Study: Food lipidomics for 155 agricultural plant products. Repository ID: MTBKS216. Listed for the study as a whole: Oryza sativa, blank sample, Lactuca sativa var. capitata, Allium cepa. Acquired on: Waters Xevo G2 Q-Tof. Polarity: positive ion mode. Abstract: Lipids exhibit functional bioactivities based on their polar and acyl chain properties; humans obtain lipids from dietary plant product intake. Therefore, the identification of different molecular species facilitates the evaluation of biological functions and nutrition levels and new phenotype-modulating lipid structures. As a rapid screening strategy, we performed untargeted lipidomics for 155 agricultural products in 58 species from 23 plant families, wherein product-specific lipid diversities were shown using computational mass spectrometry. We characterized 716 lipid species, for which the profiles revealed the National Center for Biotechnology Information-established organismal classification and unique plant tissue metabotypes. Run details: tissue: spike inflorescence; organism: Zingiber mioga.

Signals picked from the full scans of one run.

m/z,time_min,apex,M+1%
111.089,10.56,4.5e2,-
1017.871,10.56,3.9e2,-
171.150,10.56,5.4e2,-
718.740,10.56,4.5e2,-
758.580,10.57,7.1e2,-
128.109,10.57,7.1e2,-
712.485,10.57,4.9e2,-
900.794,10.57,3.3e2,-
301.215,10.57,1.2e3,-
1028.968,10.57,6.0e2,-
151.123,10.57,5.9e2,-
279.160,10.57,4.0e2,-
1082.965,10.58,5.8e2,88
1040.974,10.58,4.2e2,-
718.769,10.58,3.9e2,-
183.153,10.58,3.7e2,-
1014.938,10.58,2.0e3,40
918.869,10.58,8.0e2,-
1435.370,10.58,4.8e2,-
1053.955,10.59,1.2e3,105
149.928,10.59,7.7e2,-
1053.926,10.59,6.6e2,-
692.524,10.59,6.1e2,-
716.520,10.59,5.8e2,-
149.025,10.60,7.9e2,-
758.570,10.60,5.9e2,40
715.513,10.60,4.2e2,-
392.283,10.60,5.9e2,-
974.919,10.60,5.2e2,-
1027.942,10.60,4.2e2,-
1017.887,10.60,3.8e2,-
1053.974,10.61,8.9e2,-
111.092,10.61,8.0e2,-
1183.066,10.61,6.1e2,-
114.090,10.61,5.8e2,-
1055.969,10.61,5.5e2,-
949.895,10.61,5.0e2,-
125.109,10.61,3.6e2,-
937.913,10.61,5.5e2,-
199.167,10.61,4.3e2,-
718.532,10.61,3.7e2,-
338.340,10.61,3.6e2,-
718.747,10.62,5.5e2,-
427.378,10.62,5.4e2,-
900.809,10.62,5.2e2,-
125.105,10.62,4.7e2,-
167.035,10.62,4.6e2,-
1014.926,10.62,2.3e3,-
1259.094,10.62,5.0e2,-
1161.152,10.62,3.5e2,-
918.865,10.63,1.4e3,-
1040.967,10.63,3.3e2,-
1435.361,10.64,5.5e2,73
1016.940,10.64,5.0e2,-
279.156,10.64,3.3e2,-
974.909,10.64,6.5e2,-
207.162,10.64,5.3e2,-
151.120,10.64,3.5e2,-
975.917,10.65,7.7e2,-
427.366,10.65,4.2e2,-
919.867,10.65,1.1e3,39
392.286,10.65,5.8e2,-
1184.064,10.65,5.6e2,-
937.887,10.65,5.1e2,-
171.134,10.65,3.7e2,-
171.145,10.66,5.8e2,-
427.384,10.66,5.7e2,-
691.522,10.66,4.1e2,-
718.543,10.66,3.5e2,-
1041.971,10.66,3.3e2,-
1053.013,10.66,3.3e2,-
338.337,10.67,3.4e2,-
974.925,10.67,4.8e2,-
155.119,10.67,4.1e2,-
978.910,10.68,6.3e2,-
111.089,10.68,9.4e2,-
149.027,10.68,7.2e2,-
918.860,10.69,1.5e3,-
690.514,10.69,9.8e2,-
1183.061,10.69,4.9e2,-
937.899,10.69,6.0e2,-
1435.378,10.69,4.8e2,-
139.122,10.69,3.5e2,-
118.085,10.69,7.2e2,-
1000.926,10.69,6.0e2,-
919.853,10.70,9.9e2,-
149.024,10.70,1.3e3,-
936.897,10.70,1.0e3,-
1436.352,10.71,7.9e2,-
128.111,10.71,4.6e2,-
1001.941,10.71,4.3e2,-
1127.072,10.71,9.3e2,-
1129.064,10.71,6.1e2,-
279.160,10.71,5.6e2,-
183.149,10.71,4.6e2,-
758.563,10.71,4.6e2,-
575.507,10.72,4.2e2,-
977.912,10.72,4.0e2,-
450.356,10.72,3.6e2,-
962.891,10.73,1.1e3,-
1128.066,10.73,1.0e3,-
125.109,10.73,5.4e2,-
716.505,10.73,5.0e2,-
1457.348,10.73,7.7e2,-
718.534,10.73,4.3e2,-
963.895,10.73,1.1e3,-
1038.944,10.73,6.7e2,-
139.125,10.73,6.5e2,-
114.092,10.73,5.9e2,-
782.560,10.73,4.1e2,39
338.341,10.73,3.4e2,-
167.033,10.74,5.1e2,-
978.873,10.74,5.0e2,-
301.219,10.74,7.7e2,-
690.520,10.74,5.7e2,62
576.508,10.74,4.4e2,-
251.185,10.74,3.4e2,-
1436.364,10.74,3.3e2,81
1250.088,10.75,1.0e3,-
1276.122,10.75,7.1e2,-
1322.158,10.75,3.3e2,-
1237.092,10.76,1.7e3,-
170.130,10.76,1.5e3,-
149.932,10.76,1.4e3,-
758.558,10.76,5.6e2,-
1004.962,10.76,5.5e2,68
690.505,10.76,9.1e2,-
1251.109,10.76,8.4e2,70
1128.081,10.76,6.7e2,-
1039.950,10.76,5.2e2,-
171.151,10.76,5.1e2,-
129.101,10.76,4.0e2,-
962.907,10.77,1.8e3,71
989.912,10.77,9.3e2,-
1238.097,10.77,6.6e2,-
1435.379,10.78,5.2e2,-
688.491,10.78,3.9e2,-
1215.025,10.78,3.5e2,-
1246.064,10.78,2.1e3,-
1321.129,10.78,4.3e2,-
1004.948,10.78,3.3e2,-
1236.087,10.78,2.5e3,50
338.347,10.78,4.4e2,-
901.813,10.78,3.8e2,57
1240.051,10.78,3.6e2,-
391.283,10.79,2.0e3,-
1250.111,10.79,5.6e2,-
279.155,10.79,3.4e2,-
978.858,10.79,6.6e2,-
1247.043,10.79,4.1e2,-
691.510,10.79,3.3e2,-
1277.110,10.80,7.4e2,64
990.931,10.80,4.9e2,-
692.521,10.80,3.3e2,-
1278.130,10.80,3.3e2,-
1235.087,10.81,2.5e3,-
1215.053,10.81,3.8e2,-
718.541,10.81,3.6e2,-
1276.103,10.81,6.0e2,-
1235.100,10.82,1.9e3,-
171.154,10.82,4.4e2,-
170.129,10.82,1.0e3,-
198.156,10.82,4.5e2,-
392.281,10.82,4.6e2,-
183.152,10.82,4.6e2,-
695.462,10.83,6.1e2,-
392.291,10.83,5.8e2,-
338.343,10.83,5.4e2,-
963.909,10.84,1.6e3,-
1235.078,10.84,1.2e3,-
1026.949,10.84,4.1e2,-
137.107,10.84,3.4e2,-
1277.131,10.85,3.6e2,-
1437.354,10.85,8.1e2,-
673.475,10.85,5.5e2,-
279.155,10.86,4.2e2,-
758.598,10.86,3.8e2,-
1436.384,10.87,7.2e2,-
1210.100,10.87,3.5e2,-
1242.055,10.87,3.8e2,-
1030.956,10.88,5.6e2,-
279.158,10.88,5.0e2,-
1059.974,10.88,4.7e2,-
155.119,10.88,3.9e2,-
1209.080,10.88,3.6e2,-
338.335,10.88,4.9e2,-
991.950,10.88,4.6e2,-
125.108,10.89,5.1e2,-
782.571,10.89,4.9e2,-
151.123,10.89,4.7e2,-
695.461,10.89,3.4e2,-
714.486,10.89,3.9e2,-
129.098,10.90,1.1e3,-
111.091,10.90,6.5e2,-
391.286,10.90,1.6e3,40
1029.954,10.90,7.8e2,-
1106.002,10.90,4.8e2,-
716.530,10.90,4.6e2,-
301.212,10.91,9.3e2,-
690.512,10.91,8.8e2,-
758.574,10.91,6.2e2,-
950.914,10.91,4.4e2,-
1031.960,10.91,4.4e2,-
1016.938,10.91,1.5e3,-
171.149,10.91,6.1e2,-
848.771,10.91,5.0e2,-
114.094,10.91,3.5e2,-
188.959,10.92,8.6e2,-
139.123,10.92,5.9e2,-
1055.965,10.92,3.9e2,-
902.804,10.92,3.8e2,-
158.158,10.92,3.6e2,-
149.935,10.93,6.5e2,-
1437.392,10.93,5.0e2,-
427.381,10.93,5.6e2,-
690.501,10.94,7.5e2,-
1030.971,10.94,6.9e2,-
714.505,10.94,6.4e2,38
1262.096,10.94,3.8e2,-
171.145,10.94,3.7e2,-
1056.976,10.94,1.3e3,36
1035.859,10.94,3.6e2,-
1055.990,10.94,1.2e3,-
1016.961,10.94,1.1e3,-
1017.950,10.95,6.6e2,-
111.091,10.95,7.4e2,-
758.581,10.96,5.1e2,-
155.118,10.96,3.7e2,-
691.511,10.97,5.1e2,-
1020.895,10.97,4.7e2,-
673.476,10.97,4.7e2,-
279.156,10.97,4.1e2,-
1243.048,10.98,4.0e2,-
1016.933,10.99,1.4e3,-
167.038,10.99,4.5e2,-
338.347,10.99,3.4e2,-
575.501,10.99,3.6e2,-
976.915,11.00,5.8e2,-
1436.379,11.01,9.0e2,-
392.281,11.01,5.7e2,-
427.375,11.01,5.0e2,-
688.489,11.01,3.4e2,-
169.133,11.02,1.2e3,-
716.522,11.02,5.2e2,-
900.817,11.02,5.0e2,-
1277.055,11.02,4.6e2,-
139.124,11.02,3.5e2,-
171.153,11.03,5.1e2,-
188.961,11.03,4.9e2,-
1437.356,11.03,3.6e2,-
691.521,11.03,4.2e2,-
151.126,11.04,3.5e2,-
149.019,11.04,7.3e2,-
207.160,11.04,4.7e2,-
690.509,11.05,8.8e2,-
158.151,11.05,8.7e2,-
125.107,11.05,4.4e2,-
876.806,11.05,3.9e2,-
149.023,11.06,7.6e2,-
1186.079,11.06,6.5e2,-
338.342,11.06,3.7e2,-
183.147,11.06,4.0e2,-
1437.385,11.06,3.8e2,-
149.934,11.07,8.8e2,-
167.036,11.07,4.3e2,-
279.159,11.07,3.8e2,-
125.111,11.07,3.6e2,-
207.169,11.07,3.5e2,-
170.131,11.08,1.2e3,-
691.511,11.08,4.3e2,-
392.287,11.08,3.7e2,-
129.106,11.08,3.5e2,-
1435.368,11.08,8.5e2,-
183.150,11.08,5.2e2,-
1436.343,11.08,4.7e2,-
147.931,11.08,1.6e3,-
1213.088,11.08,9.1e2,-
1185.079,11.08,4.9e2,-
391.284,11.09,1.9e3,-
111.088,11.09,4.5e2,-
718.548,11.09,3.5e2,-
188.958,11.10,8.2e2,-
719.550,11.10,4.8e2,-
758.564,11.10,4.4e2,-
1014.947,11.10,5.2e2,-
1435.406,11.10,4.6e2,-
128.106,11.10,3.9e2,-
1211.085,11.11,2.0e3,-
149.025,11.11,8.9e2,-
1436.370,11.11,5.7e2,135
207.165,11.11,4.9e2,-
279.155,11.11,3.5e2,-
1040.960,11.11,1.0e3,79
1213.102,11.11,7.8e2,-
301.218,11.11,6.2e2,-
691.500,11.11,4.2e2,-
1186.077,11.12,4.6e2,-
167.031,11.12,4.6e2,-
1239.094,11.12,4.0e2,-
170.134,11.12,1.2e3,-
169.130,11.12,7.0e2,-
712.496,11.13,3.5e2,-
139.121,11.13,6.3e2,-
1238.098,11.13,5.7e2,-
391.284,11.14,2.1e3,-
782.559,11.14,4.9e2,-
125.109,11.14,4.9e2,-
129.103,11.14,4.2e2,-
149.931,11.14,1.2e3,-
1435.349,11.14,7.4e2,-
427.380,11.14,6.3e2,-
167.036,11.14,4.8e2,-
746.766,11.15,5.2e2,-
600.447,11.15,4.3e2,-
169.140,11.15,4.0e2,-
1002.933,11.15,9.7e2,-
718.527,11.15,4.0e2,-
199.169,11.15,4.0e2,-
1185.072,11.16,3.7e2,-
716.528,11.16,3.8e2,64
125.105,11.16,3.5e2,-
391.288,11.17,1.2e3,-
151.125,11.17,3.6e2,-
170.137,11.17,6.7e2,-
783.550,11.17,4.0e2,-
1212.088,11.18,1.0e3,-
691.515,11.18,4.2e2,-
338.347,11.18,3.5e2,-
170.126,11.18,7.4e2,-
575.498,11.18,3.3e2,-
169.135,11.19,1.0e3,-
301.215,11.19,6.1e2,-
898.780,11.19,3.6e2,-
1435.337,11.19,3.3e2,-
1437.372,11.19,4.5e2,35
758.573,11.20,4.4e2,-
183.152,11.20,4.6e2,-
1028.978,11.21,4.4e2,-
758.557,11.21,3.8e2,48
1002.946,11.21,3.4e2,-
1435.395,11.21,4.3e2,-
716.516,11.22,6.0e2,-
399.343,11.22,3.3e2,-
147.931,11.23,9.1e2,-
690.508,11.23,8.9e2,-
758.576,11.23,4.9e2,-
219.172,11.23,3.7e2,-
715.525,11.23,3.4e2,-
965.930,11.23,3.3e2,-
392.284,11.23,5.3e2,-
746.774,11.23,3.8e2,-
111.091,11.24,8.3e2,-
125.106,11.24,5.6e2,-
902.811,11.24,3.4e2,-
129.101,11.24,6.8e2,-
338.342,11.24,4.1e2,-
171.149,11.25,6.8e2,-
301.210,11.25,4.3e2,-
155.116,11.25,3.8e2,-
114.090,11.25,4.6e2,-
170.130,11.26,1.2e3,-
690.501,11.26,1.0e3,-
1435.372,11.26,5.6e2,-
1245.021,11.27,1.4e3,-
188.961,11.27,6.9e2,-
125.110,11.27,4.8e2,-
1247.042,11.27,4.3e2,-
219.174,11.27,3.5e2,-
1230.047,11.27,3.7e2,-
155.119,11.27,4.2e2,-
688.497,11.27,3.5e2,-
1262.067,11.28,4.8e2,-
147.932,11.28,1.1e3,-
190.959,11.28,8.8e2,-
279.159,11.28,4.8e2,-
198.156,11.28,3.8e2,-
167.033,11.28,3.8e2,-
692.519,11.28,3.5e2,-
1246.056,11.29,1.6e3,-
169.134,11.29,7.6e2,-
1435.341,11.30,7.4e2,-
691.503,11.30,6.2e2,-
714.508,11.30,5.3e2,-
1031.970,11.30,4.6e2,-
758.564,11.30,7.5e2,-
392.292,11.30,4.1e2,-
301.212,11.30,3.7e2,-
992.950,11.31,6.4e2,-
1321.133,11.31,5.1e2,70
715.512,11.31,3.5e2,-
1032.979,11.32,5.6e2,-
1284.052,11.32,4.7e2,-
427.385,11.32,4.3e2,-
188.963,11.32,4.1e2,-
151.124,11.32,3.4e2,-
990.946,11.33,2.3e3,51
1246.079,11.33,1.0e3,-
111.093,11.33,9.3e2,-
692.491,11.33,4.0e2,-
716.515,11.34,4.9e2,-
